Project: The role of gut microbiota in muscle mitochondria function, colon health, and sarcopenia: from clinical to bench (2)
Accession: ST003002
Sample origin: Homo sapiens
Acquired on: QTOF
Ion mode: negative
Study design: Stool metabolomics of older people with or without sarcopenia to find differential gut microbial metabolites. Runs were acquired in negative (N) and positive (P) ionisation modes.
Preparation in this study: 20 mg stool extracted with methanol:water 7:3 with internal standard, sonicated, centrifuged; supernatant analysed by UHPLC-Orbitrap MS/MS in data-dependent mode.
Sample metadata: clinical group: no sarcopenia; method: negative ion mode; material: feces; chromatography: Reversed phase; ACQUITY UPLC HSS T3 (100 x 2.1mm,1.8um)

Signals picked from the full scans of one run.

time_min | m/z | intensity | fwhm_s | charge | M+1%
7.11 | 615.314 | 3.8e2 | 3 | - | -
7.11 | 101.002 | 3.4e2 | 11 | - | -
7.12 | 135.895 | 3.5e2 | 6 | - | -
7.13 | 155.144 | 7.9e2 | 39 | - | -
7.13 | 673.306 | 4.9e2 | 4 | - | -
7.13 | 678.309 | 4.1e2 | 4 | - | -
7.13 | 691.304 | 4.0e2 | 3 | - | -
7.13 | 625.321 | 3.1e2 | 2 | - | -
7.14 | 695.273 | 4.6e2 | 3 | - | -
7.15 | 680.323 | 7.3e2 | 3 | - | -
7.15 | 693.314 | 6.2e2 | 3 | - | -
7.15 | 696.287 | 4.3e2 | 3 | - | -
7.15 | 418.324 | 2.9e2 | 5 | - | -
7.15 | 511.300 | 6.8e2 | 2 | - | -
7.16 | 356.171 | 4.8e2 | 3 | - | -
7.16 | 224.826 | 3.4e2 | 7 | - | -
7.17 | 410.230 | 8.2e2 | 4 | - | -
7.17 | 329.152 | 2.8e2 | 2 | - | -
7.18 | 222.830 | 3.9e2 | 28 | - | -
7.19 | 223.839 | 3.0e2 | 3 | - | -
7.20 | 416.097 | 1.0e3 | 4 | - | -
7.20 | 499.916 | 2.9e2 | 6 | - | -
7.20 | 395.278 | 3.5e2 | 2 | - | -
7.21 | 427.260 | 9.4e2 | 3 | - | -
7.21 | 223.134 | 4.0e2 | 2 | - | -
7.21 | 158.126 | 3.6e2 | 4 | - | -
7.21 | 467.094 | 2.9e2 | 3 | - | -
7.22 | 425.245 | 6.5e2 | 3 | - | -
7.22 | 779.545 | 6.0e2 | 2 | - | -
7.23 | 355.116 | 6.8e2 | 3 | - | -
7.23 | 471.270 | 6.0e2 | 3 | - | -
7.23 | 550.109 | 6.0e2 | 3 | - | -
7.23 | 552.107 | 5.8e2 | 3 | - | -
7.23 | 485.256 | 4.0e2 | 3 | - | -
7.23 | 474.246 | 3.9e2 | 2 | - | -
7.23 | 157.088 | 3.2e2 | 5 | - | -
7.23 | 257.175 | 2.5e2 | 3 | - | -
7.24 | 351.087 | 5.0e2 | 19 | - | -
7.25 | 418.113 | 7.3e2 | 3 | - | -
7.25 | 201.149 | 3.2e2 | 4 | - | -
